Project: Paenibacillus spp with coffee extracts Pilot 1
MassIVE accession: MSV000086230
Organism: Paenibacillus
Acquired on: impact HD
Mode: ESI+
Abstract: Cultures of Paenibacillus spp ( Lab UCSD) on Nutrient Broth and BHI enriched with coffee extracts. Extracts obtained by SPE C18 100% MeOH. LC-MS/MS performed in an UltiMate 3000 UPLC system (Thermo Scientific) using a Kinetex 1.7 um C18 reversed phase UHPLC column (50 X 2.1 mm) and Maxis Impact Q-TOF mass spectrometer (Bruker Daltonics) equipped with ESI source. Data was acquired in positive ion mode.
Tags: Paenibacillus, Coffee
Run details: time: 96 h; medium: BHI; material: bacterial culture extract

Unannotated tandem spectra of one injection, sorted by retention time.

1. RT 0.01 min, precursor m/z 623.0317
productMz <- c(125.9586, 245.9179, 269.9203, 287.9325, 289.9283, 290.9111, 291.9228, 311.9347, 329.9476, 331.9416, 333.9375, 351.9492, 352.9352, 353.9451, 373.9552, 393.9618, 395.9584, 411.9742, 413.9695, 415.9649, 455.9820, 457.9775, 475.9894, 477.9844, 540.0034, 541.0057, 558.0141, 623.0318)
relInt <- c(4, 4, 5, 5, 9, 5, 5, 4, 4, 14, 4, 10, 4, 5, 4, 24, 4, 4, 15, 14, 20, 7, 24, 38, 100, 10, 31, 87)

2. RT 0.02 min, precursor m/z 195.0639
productMz <- c(70.0214, 70.9144, 72.8940, 83.0196, 98.0222, 109.0035, 110.0355, 111.9495, 123.0095, 124.0783, 132.9272, 138.0350, 139.0389, 142.9243, 150.9385, 154.0431, 155.9457, 169.1061, 195.0628)
relInt <- c(3, 2, 5, 9, 5, 4, 27, 2, 17, 5, 14, 100, 8, 2, 12, 7, 2, 3, 28)

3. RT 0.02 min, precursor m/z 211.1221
productMz <- c(70.0217, 72.0007, 72.0391, 86.0556, 97.0002, 98.0218, 110.0236, 111.9938, 114.0567, 114.9125, 126.0447, 127.0527, 132.9254, 137.0407, 138.0963, 148.9421, 150.9384, 153.0367, 154.0449, 155.1293, 165.1159, 166.0946, 183.1241, 194.0926, 211.1227)
relInt <- c(28, 12, 5, 17, 6, 53, 5, 5, 21, 6, 5, 4, 9, 6, 97, 6, 12, 18, 100, 4, 5, 5, 35, 9, 57)

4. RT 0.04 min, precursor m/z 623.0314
productMz <- c(125.9584, 269.9208, 274.9175, 287.9325, 289.9276, 290.9122, 291.9236, 309.9383, 329.9455, 331.9417, 333.9364, 349.9539, 351.9493, 353.9449, 373.9549, 393.9623, 395.9584, 413.9690, 415.9650, 455.9815, 457.9770, 475.9890, 477.9847, 478.9811, 540.0040, 541.0053, 558.0150, 623.0315)
relInt <- c(5, 5, 4, 5, 8, 4, 5, 4, 5, 14, 5, 4, 11, 5, 5, 26, 4, 16, 14, 23, 7, 25, 40, 5, 100, 10, 33, 90)

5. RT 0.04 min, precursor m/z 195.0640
productMz <- c(69.0001, 70.0225, 70.9138, 72.8936, 83.0207, 98.0223, 109.0038, 110.0357, 111.0188, 123.0089, 124.0783, 132.9260, 138.0351, 139.0375, 142.9235, 150.9397, 154.0451, 169.1060, 195.0640)
relInt <- c(2, 2, 3, 5, 8, 4, 4, 27, 2, 13, 4, 11, 100, 6, 4, 14, 8, 2, 23)

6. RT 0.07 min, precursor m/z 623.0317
productMz <- c(125.9583, 269.9211, 287.9332, 289.9279, 290.9132, 291.9232, 311.9332, 329.9472, 331.9421, 333.9389, 351.9496, 353.9441, 373.9543, 391.9666, 393.9618, 395.9579, 413.9694, 415.9652, 455.9820, 457.9772, 475.9885, 477.9845, 478.9826, 540.0034, 541.0062, 558.0148, 559.0217, 623.0315)
relInt <- c(4, 6, 5, 9, 5, 5, 4, 5, 16, 5, 10, 6, 5, 4, 27, 4, 16, 16, 21, 7, 23, 40, 5, 100, 11, 35, 4, 94)

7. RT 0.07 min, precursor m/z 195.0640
productMz <- c(70.0218, 70.9138, 72.8937, 83.0196, 90.9079, 98.0215, 109.0038, 110.0360, 123.0087, 124.0777, 132.9261, 138.0351, 139.0384, 142.9222, 150.9394, 153.0369, 154.0450, 155.9469, 169.1068, 195.0635)
relInt <- c(4, 4, 4, 8, 2, 7, 3, 28, 19, 3, 14, 100, 6, 3, 11, 3, 8, 2, 2, 26)

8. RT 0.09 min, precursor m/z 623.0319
productMz <- c(125.9591, 245.9192, 269.9201, 287.9318, 289.9280, 290.9128, 291.9243, 311.9347, 329.9460, 331.9408, 333.9375, 351.9491, 353.9460, 373.9558, 393.9613, 395.9585, 413.9687, 415.9650, 455.9824, 457.9783, 475.9891, 477.9850, 478.9805, 540.0035, 541.0057, 558.0145, 559.0168, 623.0312)
relInt <- c(4, 3, 6, 5, 7, 6, 5, 5, 5, 15, 4, 10, 6, 5, 24, 5, 16, 14, 24, 7, 26, 38, 5, 100, 11, 34, 3, 95)

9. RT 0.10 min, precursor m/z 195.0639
productMz <- c(69.0005, 70.0207, 70.9144, 72.8935, 83.0191, 98.0215, 98.9364, 109.0048, 110.0356, 123.0092, 124.0773, 132.9270, 138.0351, 139.0379, 142.9236, 150.9394, 153.0373, 154.0441, 169.1079, 195.0631)
relInt <- c(2, 4, 2, 6, 8, 5, 3, 4, 25, 19, 4, 10, 100, 7, 3, 12, 2, 8, 2, 23)

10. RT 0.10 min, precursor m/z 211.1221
productMz <- c(70.0211, 72.0007, 82.0244, 84.0411, 86.0560, 98.0219, 98.0577, 110.0250, 114.0554, 125.0368, 127.0564, 130.9317, 132.9274, 137.0397, 138.0968, 142.9205, 150.9396, 152.0418, 153.0361, 154.0442, 155.0496, 155.1245, 166.0931, 183.1238, 184.1294, 194.0927, 211.1207)
relInt <- c(51, 10, 9, 5, 24, 54, 5, 7, 45, 8, 16, 10, 15, 5, 100, 7, 8, 5, 23, 96, 10, 22, 10, 48, 6, 6, 73)

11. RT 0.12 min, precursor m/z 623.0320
productMz <- c(125.9581, 269.9209, 287.9315, 289.9289, 290.9127, 291.9236, 311.9352, 329.9461, 331.9414, 333.9382, 351.9501, 353.9445, 373.9564, 391.9660, 393.9619, 395.9592, 413.9694, 415.9655, 455.9818, 457.9795, 475.9892, 477.9838, 478.9826, 540.0035, 541.0080, 558.0145, 559.0186, 623.0317)
relInt <- c(4, 5, 5, 9, 6, 5, 4, 4, 15, 5, 10, 6, 5, 4, 27, 5, 18, 15, 21, 6, 27, 40, 4, 100, 11, 33, 4, 95)

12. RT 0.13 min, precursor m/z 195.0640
productMz <- c(69.0006, 70.0220, 70.9152, 72.8938, 83.0191, 90.9082, 98.0231, 98.9383, 109.0035, 110.0357, 114.9123, 123.0094, 124.0784, 132.9270, 138.0349, 139.0378, 142.9238, 150.9403, 154.0451, 168.9528, 195.0636)
relInt <- c(2, 4, 2, 5, 9, 3, 5, 2, 6, 26, 2, 19, 3, 13, 100, 6, 3, 12, 9, 3, 26)

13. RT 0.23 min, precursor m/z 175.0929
productMz <- c(70.0214, 71.0051, 71.0239, 72.8939, 84.0411, 90.8649, 90.9080, 92.8616, 97.0374, 98.0208, 98.9378, 112.0502, 116.0363, 116.9514, 130.0653, 132.9277, 142.9225, 150.9390, 158.0645)
relInt <- c(100, 5, 5, 11, 2, 9, 3, 5, 2, 3, 7, 3, 5, 2, 15, 6, 3, 8, 3)

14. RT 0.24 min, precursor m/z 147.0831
productMz <- c(67.0093, 81.0025, 82.0224, 84.0040, 84.0403, 85.0426)
relInt <- c(9, 5, 5, 23, 100, 13)

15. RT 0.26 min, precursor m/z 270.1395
productMz <- c(86.0199, 98.0220, 110.0355, 120.0470, 123.0215, 141.0352, 164.0905, 165.0748, 166.0781, 170.0416, 183.0876, 210.1014, 211.0856, 212.0891, 270.1394)
relInt <- c(6, 7, 2, 7, 2, 26, 3, 26, 2, 2, 20, 10, 100, 8, 10)

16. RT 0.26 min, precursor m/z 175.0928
productMz <- c(70.0215, 71.0234, 71.9082, 72.0380, 72.8940, 84.0393, 90.8642, 90.9082, 98.0228, 98.9370, 110.0360, 114.0196, 116.0366, 116.9515, 118.9895, 130.0648, 131.9424, 132.9265, 134.9669, 142.9236, 150.9394, 152.9769, 175.0919)
relInt <- c(100, 3, 3, 7, 8, 8, 5, 3, 3, 26, 2, 3, 6, 7, 2, 19, 3, 8, 3, 2, 8, 4, 3)

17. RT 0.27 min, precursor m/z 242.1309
productMz <- c(68.0055, 70.0221, 84.0404, 84.9974, 86.0199, 98.9369, 110.0344, 112.0403, 113.0352, 114.0201, 116.9514, 118.9846, 129.0687, 134.0642, 141.0351, 142.0385, 151.0921, 155.0528, 157.0695, 169.0336, 170.0413, 171.0445, 179.0918, 185.0676, 197.1056, 225.1023, 226.1053, 242.1299)
relInt <- c(4, 4, 17, 2, 22, 12, 4, 4, 3, 4, 5, 2, 3, 7, 100, 4, 2, 7, 4, 10, 38, 3, 5, 5, 12, 72, 7, 5)

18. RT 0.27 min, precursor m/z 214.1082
productMz <- c(70.0210, 72.8939, 82.0247, 84.0406, 84.9995, 98.0221, 98.9378, 109.0392, 109.9981, 110.0338, 112.9999, 114.9135, 119.0003, 127.0538, 128.0569, 132.9263, 136.0310, 137.0148, 138.0216, 142.9228, 150.9397, 155.0524, 155.9446, 156.0531, 168.9556, 173.9583, 212.1237, 214.1076)
relInt <- c(10, 7, 5, 11, 33, 72, 5, 3, 5, 4, 17, 8, 7, 85, 6, 53, 49, 39, 3, 11, 50, 100, 5, 10, 7, 10, 5, 6)

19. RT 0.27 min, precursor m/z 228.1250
productMz <- c(70.0217, 84.0402, 96.0418, 98.0221, 98.9381, 99.0185, 102.0167, 104.0163, 110.0004, 110.0352, 112.0536, 123.0574, 124.0431, 125.0372, 127.0174, 129.0712, 132.9998, 134.9986, 141.0364, 141.0717, 142.0736, 150.0283, 152.0275, 153.0101, 169.0703, 170.0738, 211.0979, 228.1248)
relInt <- c(5, 4, 6, 46, 3, 25, 2, 6, 3, 3, 3, 5, 3, 3, 3, 2, 12, 13, 6, 100, 3, 6, 32, 3, 93, 11, 4, 6)

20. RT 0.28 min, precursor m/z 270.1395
productMz <- c(86.0198, 98.0219, 110.0356, 120.0468, 141.0354, 164.0908, 165.0749, 170.0428, 183.0877, 210.1013, 211.0856, 212.0886, 270.1393)
relInt <- c(5, 7, 3, 6, 26, 3, 24, 2, 17, 9, 100, 9, 10)

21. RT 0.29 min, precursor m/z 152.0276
productMz <- c(72.8944, 79.9828, 81.9981, 82.9812, 92.9697, 106.9996, 109.0156, 109.9997, 128.0137, 134.0159, 134.9984, 136.0006, 152.0274)
relInt <- c(3, 4, 5, 2, 6, 7, 2, 49, 9, 7, 100, 8, 27)

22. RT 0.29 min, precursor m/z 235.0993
productMz <- c(70.0215, 81.0037, 82.0117, 83.0201, 93.0059, 98.9377, 110.0356, 111.0392, 116.9516, 121.0067, 137.0385, 138.0356, 149.0402, 150.9390, 154.0445, 155.0521, 162.0752, 166.0334, 207.1017, 217.0858, 235.0990)
relInt <- c(5, 3, 9, 5, 6, 9, 100, 4, 3, 4, 3, 2, 3, 3, 4, 2, 15, 4, 5, 7, 39)

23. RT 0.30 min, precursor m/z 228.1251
productMz <- c(70.0220, 71.0159, 84.0398, 96.0439, 97.0392, 98.0225, 98.9378, 99.0179, 104.0151, 109.9978, 110.0366, 112.0508, 123.0593, 124.0420, 125.0384, 133.0000, 134.9992, 139.9706, 141.0717, 142.0757, 150.0297, 152.0278, 153.0119, 169.0698, 170.0742, 209.1057, 211.0974, 228.1228)
relInt <- c(6, 3, 5, 4, 2, 47, 3, 23, 4, 4, 3, 2, 5, 4, 6, 6, 11, 3, 100, 8, 5, 29, 6, 89, 6, 4, 3, 7)

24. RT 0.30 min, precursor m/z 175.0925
productMz <- c(70.0212, 71.9075, 72.0377, 72.8941, 84.0401, 90.9083, 93.0060, 98.9376, 110.0352, 116.0349, 116.9514, 120.9743, 132.9272, 134.9646, 150.9401, 152.9766)
relInt <- c(38, 5, 12, 6, 37, 8, 8, 100, 10, 5, 44, 5, 10, 20, 17, 6)

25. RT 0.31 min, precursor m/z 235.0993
productMz <- c(70.0215, 81.0036, 82.0113, 83.0196, 93.0060, 110.0357, 111.0388, 121.0058, 137.0394, 138.0358, 149.0417, 154.0453, 162.0748, 166.0336, 207.1017, 217.0870, 235.0992)
relInt <- c(5, 4, 10, 6, 7, 100, 4, 4, 3, 2, 3, 5, 13, 4, 6, 6, 32)

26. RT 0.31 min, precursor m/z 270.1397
productMz <- c(86.0203, 98.0217, 110.0359, 120.0467, 123.0217, 137.0144, 141.0351, 165.0747, 170.0428, 183.0877, 193.0732, 210.1013, 211.0856, 212.0891, 270.1387)
relInt <- c(4, 6, 9, 6, 3, 8, 25, 20, 2, 16, 3, 7, 100, 8, 8)

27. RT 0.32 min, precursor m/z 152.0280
productMz <- c(79.0114, 79.9823, 81.9984, 107.0010, 107.0107, 109.0148, 109.9995, 110.0346, 111.0025, 120.0471, 123.0363, 128.0116, 134.0280, 134.9981, 136.0008, 152.0275)
relInt <- c(5, 4, 8, 3, 4, 5, 54, 3, 4, 4, 4, 10, 9, 100, 13, 30)

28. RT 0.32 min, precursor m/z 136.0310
productMz <- c(64.9702, 66.9841, 81.9990, 91.0150, 91.9856, 94.0012, 107.0120, 109.0181, 109.9992, 119.0013, 119.9832, 120.0030, 136.0300)
relInt <- c(4, 3, 4, 9, 27, 9, 3, 6, 23, 100, 3, 10, 39)

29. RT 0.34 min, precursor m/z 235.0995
productMz <- c(70.0217, 81.0033, 82.0117, 83.0200, 93.0064, 95.0222, 98.9379, 110.0356, 111.0379, 121.0059, 125.0378, 138.0345, 146.0311, 149.0414, 154.0454, 162.0746, 166.0339, 207.1010, 217.0877, 235.0992)
relInt <- c(7, 3, 10, 7, 7, 2, 4, 100, 4, 4, 2, 3, 5, 4, 5, 13, 5, 5, 8, 36)

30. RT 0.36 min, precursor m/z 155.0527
productMz <- c(68.0050, 70.0215, 71.0248, 72.8938, 80.0071, 82.0242, 83.0309, 84.9992, 90.9077, 97.0389, 98.0222, 99.0540, 109.0415, 110.0242, 114.0077, 125.0390, 127.0538, 128.0571, 132.9263, 153.0363, 155.0528)
relInt <- c(3, 100, 4, 9, 3, 65, 9, 18, 2, 3, 11, 14, 2, 5, 4, 2, 49, 3, 2, 6, 97)

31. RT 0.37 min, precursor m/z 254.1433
productMz <- c(70.0211, 98.0222, 98.9379, 122.0629, 125.0377, 154.0450, 166.1067, 167.0907, 168.0944, 194.1046, 195.0890, 196.0923, 254.1429)
relInt <- c(4, 13, 4, 3, 26, 3, 3, 42, 3, 11, 100, 10, 8)

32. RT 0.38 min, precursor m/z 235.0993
productMz <- c(70.0215, 81.0047, 82.0127, 83.0193, 84.0399, 91.0137, 93.0056, 95.0205, 98.9370, 109.0403, 110.0355, 111.0385, 116.9513, 127.0541, 129.0695, 132.9275, 137.0387, 138.0396, 146.0296, 150.9406, 154.0453, 155.0526, 156.0544, 162.0755, 166.0340, 207.1019, 217.0856, 235.0987)
relInt <- c(6, 7, 8, 6, 4, 3, 7, 3, 17, 2, 100, 3, 12, 6, 2, 8, 2, 2, 6, 6, 3, 26, 2, 15, 4, 5, 5, 32)

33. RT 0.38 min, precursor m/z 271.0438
productMz <- c(70.0215, 84.0400, 98.9380, 110.0353, 112.0522, 116.0356, 116.9515, 119.0015, 120.0036, 129.0695, 132.9258, 134.9649, 136.0302, 137.0322, 138.0346, 148.9829, 150.9391, 152.9773, 155.0513, 180.9804, 195.0638, 211.0844, 211.1225, 225.0100, 226.9892, 243.0216, 245.0025, 247.0433)
relInt <- c(5, 3, 67, 17, 5, 4, 32, 5, 5, 3, 9, 11, 100, 62, 4, 3, 4, 6, 4, 4, 7, 15, 4, 3, 18, 8, 13, 4)

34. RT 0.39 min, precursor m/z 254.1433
productMz <- c(70.0215, 98.0222, 122.0623, 125.0379, 154.0451, 167.0908, 168.0940, 194.1047, 195.0889, 196.0925, 254.1427)
relInt <- c(3, 11, 3, 26, 3, 35, 3, 6, 100, 9, 6)

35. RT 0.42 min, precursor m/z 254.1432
productMz <- c(70.0216, 98.0224, 122.0628, 125.0380, 154.0449, 167.0907, 168.0938, 169.1061, 194.1048, 195.0889, 196.0921, 197.1034, 254.1430)
relInt <- c(5, 15, 4, 28, 4, 37, 3, 2, 5, 100, 9, 3, 5)

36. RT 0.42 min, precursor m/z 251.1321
productMz <- c(70.0217, 81.0040, 82.0115, 83.0201, 86.0565, 93.0061, 95.0220, 98.0223, 98.9380, 110.0356, 111.0383, 120.0465, 122.0628, 125.0377, 130.9692, 154.0450, 166.0336, 167.0906, 178.1078, 190.1084, 194.1047, 195.0888, 196.0930, 223.1343, 234.1055, 251.1320)
relInt <- c(5, 3, 5, 5, 3, 6, 5, 12, 3, 83, 3, 4, 3, 29, 3, 4, 6, 39, 22, 3, 7, 100, 5, 4, 3, 11)

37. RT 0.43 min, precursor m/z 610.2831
productMz <- c(70.0219, 86.0192, 127.0535, 128.0575, 155.0531, 156.0580, 171.0490, 189.0619, 190.0662, 210.0303, 211.0857, 227.0926, 250.1007, 268.1131, 286.1249, 287.1268, 297.1392, 325.1390, 343.1524, 422.1950, 423.2071, 456.2021, 457.2068, 535.2529, 553.2559, 554.2627, 592.2703, 610.2823)
relInt <- c(5, 3, 55, 6, 58, 7, 16, 31, 3, 4, 4, 4, 12, 19, 100, 15, 4, 21, 6, 18, 3, 22, 8, 3, 21, 6, 5, 52)

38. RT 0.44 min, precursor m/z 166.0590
productMz <- c(76.9964, 79.0125, 91.0151, 93.0309, 95.0108, 102.0093, 103.0173, 104.0209, 105.0086, 118.0307, 119.0387, 120.0468, 121.0501)
relInt <- c(6, 5, 11, 8, 3, 3, 100, 10, 3, 3, 3, 91, 9)

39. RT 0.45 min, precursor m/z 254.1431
productMz <- c(70.0212, 98.0223, 110.0358, 122.0631, 124.0784, 125.0374, 152.0775, 154.0460, 167.0907, 168.0942, 169.1069, 194.1047, 195.0889, 196.0920, 197.1044, 254.1425)
relInt <- c(4, 13, 2, 3, 2, 24, 2, 3, 37, 3, 6, 5, 100, 9, 8, 6)

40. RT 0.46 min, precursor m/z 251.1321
productMz <- c(70.0211, 82.0112, 83.0204, 86.0563, 93.0063, 95.0243, 98.0217, 98.9378, 103.0170, 110.0356, 111.0382, 120.0469, 122.0645, 125.0380, 129.0693, 130.9693, 148.9824, 166.0338, 166.0590, 167.0909, 178.1076, 190.1089, 194.1053, 195.0888, 196.0918, 223.1340, 234.1035, 251.1314)
relInt <- c(5, 2, 3, 4, 5, 4, 11, 4, 3, 75, 4, 23, 2, 21, 3, 4, 3, 4, 3, 37, 25, 2, 7, 100, 5, 5, 3, 8)

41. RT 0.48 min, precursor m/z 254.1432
productMz <- c(70.0216, 98.0221, 110.0359, 122.0624, 125.0376, 132.9270, 152.0782, 154.0450, 166.1057, 167.0907, 169.1067, 194.1050, 195.0890, 196.0923, 197.1035, 254.1430)
relInt <- c(5, 15, 4, 3, 22, 3, 3, 3, 2, 29, 10, 4, 100, 9, 10, 6)

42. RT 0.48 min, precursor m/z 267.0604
productMz <- c(70.0221, 84.0090, 84.0400, 86.0585, 98.9383, 100.0404, 103.0176, 107.0141, 116.9517, 118.9990, 120.0467, 121.0506, 122.0355, 129.0691, 130.9695, 134.9655, 136.0298, 166.0584, 167.0584, 176.0296, 181.0034, 203.0593, 211.0855, 245.0815, 261.0610, 267.0624)
relInt <- c(8, 5, 12, 5, 80, 10, 17, 7, 47, 6, 100, 8, 6, 8, 5, 10, 52, 16, 6, 16, 6, 26, 8, 5, 5, 14)

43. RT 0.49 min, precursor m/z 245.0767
productMz <- c(70.0214, 98.0210, 103.0170, 120.0468, 121.0499, 125.0376, 153.0730, 154.0443, 166.0591, 181.0718, 182.0742)
relInt <- c(5, 3, 2, 25, 2, 41, 10, 4, 4, 100, 7)

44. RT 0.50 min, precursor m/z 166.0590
productMz <- c(70.0215, 76.9968, 79.0125, 91.0150, 93.0309, 95.0104, 102.0093, 103.0172, 104.0215, 118.0308, 119.0389, 120.0468, 121.0505)
relInt <- c(2, 7, 7, 14, 8, 4, 2, 100, 8, 3, 3, 88, 8)

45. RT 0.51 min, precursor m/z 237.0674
productMz <- c(91.0161, 94.0271, 98.9375, 98.9697, 104.0128, 110.0366, 116.9514, 117.0228, 118.0305, 119.0339, 120.0104, 128.0169, 132.0125, 132.9258, 134.9666, 136.0446, 146.0300, 147.0325, 148.0091, 150.0266, 150.9402, 156.0146, 174.0284, 192.0406)
relInt <- c(10, 8, 25, 4, 3, 3, 9, 5, 56, 4, 22, 4, 20, 4, 4, 24, 100, 5, 11, 5, 3, 2, 27, 2)

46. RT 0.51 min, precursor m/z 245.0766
productMz <- c(70.0210, 84.0417, 86.0561, 97.0390, 98.0224, 98.9384, 102.9311, 103.0167, 110.0362, 120.0465, 121.0487, 124.0533, 125.0378, 153.0363, 153.0728, 154.0439, 172.0859, 175.0941, 181.0720, 182.0730)
relInt <- c(7, 3, 3, 2, 4, 3, 3, 2, 3, 20, 2, 3, 36, 2, 9, 9, 5, 2, 100, 7)

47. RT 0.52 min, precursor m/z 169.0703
productMz <- c(70.0215, 71.0211, 72.0024, 83.0301, 96.0427, 98.0219, 103.0161, 104.0206, 121.0470, 124.0415, 133.0511, 134.0273, 141.0704, 154.0431, 167.0553, 169.0691)
relInt <- c(100, 7, 17, 6, 32, 39, 7, 10, 7, 10, 5, 12, 5, 10, 7, 35)

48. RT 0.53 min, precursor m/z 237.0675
productMz <- c(84.0413, 91.0163, 94.0265, 98.9378, 98.9709, 104.0133, 110.0361, 116.9510, 117.0219, 118.0311, 119.0325, 120.0100, 120.0463, 128.0181, 132.0128, 132.9264, 134.9638, 136.0448, 145.9936, 146.0299, 147.0333, 148.0109, 150.0264, 150.9387, 156.0128, 174.0281, 175.0301, 176.9637)
relInt <- c(5, 8, 10, 42, 3, 3, 4, 18, 4, 57, 3, 21, 9, 4, 13, 8, 9, 21, 3, 100, 9, 4, 8, 7, 3, 24, 2, 2)

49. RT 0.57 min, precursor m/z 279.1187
productMz <- c(70.0219, 84.0394, 91.0146, 98.9377, 105.0325, 112.0522, 114.0191, 116.0361, 116.9518, 117.0364, 119.0149, 120.0484, 129.0360, 134.9649, 136.0436, 137.0486, 152.9804, 155.0547, 158.9681, 176.9807, 178.0523, 179.0585, 191.0620, 194.9955, 204.0706, 205.0767, 218.0853, 233.1140)
relInt <- c(10, 4, 30, 87, 5, 4, 3, 24, 41, 6, 26, 4, 8, 14, 100, 6, 4, 5, 7, 7, 4, 3, 9, 4, 4, 6, 8, 8)

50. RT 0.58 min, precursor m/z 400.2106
productMz <- c(70.0209, 72.0384, 110.0354, 117.9238, 127.0533, 129.0670, 130.9674, 141.0728, 148.9827, 155.0518, 156.0500, 157.0703, 169.0695, 169.1062, 190.9976, 197.1051, 198.1011, 226.0969, 244.1103, 245.1144, 254.1309, 272.1439, 292.9704, 297.1764, 301.0724, 301.1376, 302.1404, 319.0818)
relInt <- c(13, 8, 12, 8, 75, 7, 7, 56, 9, 100, 10, 15, 39, 67, 18, 14, 13, 28, 78, 10, 10, 21, 10, 11, 7, 30, 7, 12)

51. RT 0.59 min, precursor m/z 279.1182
productMz <- c(70.0216, 84.0407, 91.0146, 98.9375, 105.0336, 110.0327, 116.0353, 116.9517, 117.0347, 119.0146, 120.0194, 134.9650, 136.0435, 137.0487, 152.9806, 155.0554, 158.9700, 176.9813, 178.0503, 179.0616, 191.0612, 192.0663, 194.9923, 195.0616, 204.0733, 205.0779, 218.0879, 233.1127)
relInt <- c(10, 4, 37, 100, 8, 4, 23, 48, 6, 33, 4, 18, 100, 5, 5, 8, 7, 4, 4, 5, 20, 5, 5, 4, 8, 8, 10, 13)
